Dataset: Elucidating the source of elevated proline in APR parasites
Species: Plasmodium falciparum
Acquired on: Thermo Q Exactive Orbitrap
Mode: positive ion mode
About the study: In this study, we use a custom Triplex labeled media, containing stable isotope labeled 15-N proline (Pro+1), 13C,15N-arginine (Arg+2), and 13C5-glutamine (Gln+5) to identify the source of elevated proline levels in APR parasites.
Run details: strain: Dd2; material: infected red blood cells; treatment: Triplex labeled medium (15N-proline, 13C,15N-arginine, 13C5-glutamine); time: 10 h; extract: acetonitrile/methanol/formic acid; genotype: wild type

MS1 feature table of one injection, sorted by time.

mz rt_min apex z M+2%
80.615 7.19 3.4e5 - -
488.873 7.19 2.7e5 - -
238.067 7.19 1.9e5 - -
500.906 7.20 1.1e6 - -
70.540 7.20 1.0e6 - -
726.059 7.20 8.0e5 1 -
225.302 7.20 7.1e5 - -
269.126 7.20 5.6e5 - -
737.360 7.20 5.1e5 - -
199.991 7.20 4.3e5 - -
80.727 7.20 4.2e5 - -
80.948 7.20 3.4e5 - -
703.366 7.20 3.1e5 - -
70.539 7.20 2.9e5 - -
624.848 7.20 2.4e5 - -
124.724 7.20 1.8e5 - -
217.105 7.20 1.8e5 - -
498.613 7.20 1.8e5 - -
132.003 7.20 1.4e6 - -
216.923 7.20 1.2e6 - -
295.943 7.20 8.3e5 - -
352.898 7.20 4.2e5 - -
90.730 7.20 3.3e5 - -
699.542 7.20 2.0e5 - -
666.477 7.20 1.8e5 - -
704.869 7.21 8.7e5 - -
771.353 7.21 5.4e5 - -
85.649 7.21 3.2e5 - -
269.079 7.21 1.8e5 - -
218.152 7.22 7.2e5 1 -
668.870 7.22 4.2e5 - -
218.920 7.22 4.0e5 - -
430.683 7.22 3.8e5 - -
107.727 7.22 3.7e5 - -
420.886 7.22 3.6e5 - -
157.995 7.22 2.5e5 - -
159.942 7.22 2.5e5 - -
91.400 7.22 2.2e5 - -
228.619 7.22 5.9e5 - -
556.861 7.22 2.3e5 - -
250.051 7.22 2.2e5 - -
157.997 7.22 2.0e5 - -
220.167 7.22 3.5e5 - -
566.844 7.22 1.9e5 - -
568.894 7.23 1.1e6 - -
78.094 7.23 7.9e5 - -
225.299 7.23 6.3e5 - -
430.890 7.23 3.7e5 - -
78.093 7.23 2.3e5 - -
430.875 7.23 2.1e5 - -
692.836 7.23 2.1e5 - -
90.557 7.23 1.8e5 - -
364.931 7.24 1.3e6 - -
228.622 7.24 6.6e5 - -
296.944 7.24 2.9e5 - -
430.675 7.24 2.8e5 - -
226.973 7.24 3.5e5 - -
176.975 7.24 2.3e5 - -
713.548 7.24 2.0e5 - -
226.967 7.25 8.5e5 - -
158.973 7.25 5.0e5 - -
226.927 7.25 3.3e5 - -
779.530 7.25 1.9e5 - -
158.958 7.25 7.4e5 - -
226.933 7.25 4.6e5 - -
413.267 7.25 3.4e5 - -
80.727 7.25 1.7e5 - -
159.942 7.26 2.1e5 - -
363.003 7.26 2.1e5 - -
431.012 7.26 2.1e5 - -
216.136 7.26 1.8e5 - -
712.546 7.26 7.9e5 - -
277.098 7.26 1.9e5 - -
158.913 7.27 8.4e5 - -
101.079 7.27 4.1e5 - -
146.093 7.27 1.7e5 - -
362.856 7.27 2.3e5 - -
690.563 7.28 2.3e5 - -
362.743 7.29 2.1e5 - -
431.007 7.29 1.8e5 - -
712.044 7.29 1.7e5 - -
765.514 7.29 4.6e5 1 -
689.560 7.29 3.9e5 - -
226.930 7.29 2.8e5 - -
141.001 7.30 8.7e5 - -
159.018 7.30 5.4e5 - -
675.544 7.30 7.4e5 1 -
102.128 7.31 1.8e5 - -
228.624 7.32 3.1e5 - -
572.333 7.32 2.0e5 - -
695.511 7.32 1.8e5 - -
226.984 7.35 2.8e5 - -
124.087 7.35 4.0e5 1 -
158.986 7.35 2.3e5 - -
226.861 7.36 5.1e5 - -
77.038 7.36 2.6e5 - -
159.018 7.37 1.9e5 - -
298.025 7.37 8.9e5 1 -
72.081 7.37 4.3e5 - -
118.086 7.38 1.3e6 1 -
227.039 7.38 2.9e5 - -
510.038 7.39 3.1e5 - -
442.051 7.39 2.5e5 1 -
238.088 7.39 2.3e5 - -
157.097 7.39 1.8e5 - -
118.086 7.40 8.3e5 - -
227.043 7.41 2.1e5 - -
165.114 7.42 2.1e5 - -
104.107 7.44 3.4e5 - -
458.862 7.44 3.0e5 - -
322.887 7.45 8.9e5 1 -
390.875 7.45 4.2e5 - -
172.095 7.45 3.0e5 - -
526.850 7.45 2.8e5 - -
250.178 7.45 2.8e5 1 -
216.985 7.45 2.1e5 - -
594.837 7.45 1.9e5 - -
254.900 7.45 1.1e6 - -
300.905 7.45 3.5e5 - -
530.359 7.45 2.5e5 1 -
118.123 7.45 2.5e5 - -
598.346 7.45 2.2e5 1 -
232.918 7.46 1.2e6 - -
374.859 7.46 4.4e5 - -
442.846 7.46 2.8e5 - -
352.877 7.46 2.0e5 - -
186.912 7.46 1.8e5 - -
306.871 7.46 5.5e5 - -
284.889 7.47 1.1e6 - -
404.848 7.47 5.0e5 - -
77.038 7.47 3.1e5 - -
426.830 7.47 2.7e5 - -
508.377 7.47 2.3e5 1 -
524.808 7.47 1.9e5 - -
382.866 7.47 1.0e6 - -
124.938 7.47 6.4e5 - -
502.825 7.47 3.5e5 - -
371.037 7.47 3.4e5 1 -
106.086 7.47 2.9e5 - -
622.785 7.47 1.9e5 - -
170.027 7.47 1.9e5 - -
244.897 7.48 3.6e5 - -
150.113 7.48 2.9e5 - -
217.155 7.48 1.7e5 - -
137.046 7.48 5.3e5 - -
349.055 7.48 3.6e5 1 -
420.822 7.48 2.6e5 - -
322.845 7.48 2.5e5 - -
518.800 7.48 2.2e5 - -
300.863 7.49 6.8e5 - -
398.840 7.49 6.7e5 - -
248.892 7.49 4.2e5 - -
270.874 7.49 1.8e5 - -
278.881 7.49 1.1e6 - -
414.814 7.49 4.9e5 - -
242.926 7.49 4.5e5 - -
149.024 7.49 4.5e5 - -
260.871 7.49 3.5e5 - -
436.796 7.49 2.3e5 - -
182.902 7.50 3.1e5 - -
338.819 7.50 3.1e5 - -
106.951 7.50 2.8e5 - -
332.853 7.50 2.1e5 - -
294.855 7.50 9.3e5 - -
316.837 7.50 6.6e5 - -
430.788 7.50 3.8e5 - -
546.333 7.50 3.1e5 1 -
276.845 7.50 2.9e5 - -
452.770 7.50 2.2e5 - -
422.781 7.50 2.1e5 - -
387.011 7.50 2.1e5 - -
741.531 7.50 2.1e5 1 -
264.866 7.50 6.1e5 - -
354.793 7.50 3.5e5 - -
168.022 7.50 2.7e5 - -
302.822 7.50 1.9e5 - -
198.876 7.51 1.1e6 - -
258.900 7.51 1.0e6 1 15
332.811 7.51 7.1e5 - -
438.755 7.51 2.7e5 - -
73.047 7.51 2.2e5 - -
468.745 7.51 2.0e5 - -
179.983 7.51 1.1e6 - -
370.767 7.51 5.7e5 - -
348.827 7.51 4.2e5 - -
386.783 7.51 2.9e5 - -
107.081 7.51 2.7e5 - -
267.957 7.51 2.3e5 - -
372.765 7.51 1.8e5 - -
522.716 7.51 1.8e5 - -
280.840 7.52 1.2e6 - -
310.829 7.52 9.0e5 - -
282.838 7.52 3.1e5 - -
432.788 7.52 3.0e5 - -
185.994 7.52 2.2e5 - -
351.919 7.52 1.7e5 - -
516.750 7.52 1.7e5 - -
77.038 7.52 2.7e5 - -
416.773 7.52 2.3e5 - -
426.823 7.53 3.5e5 - -
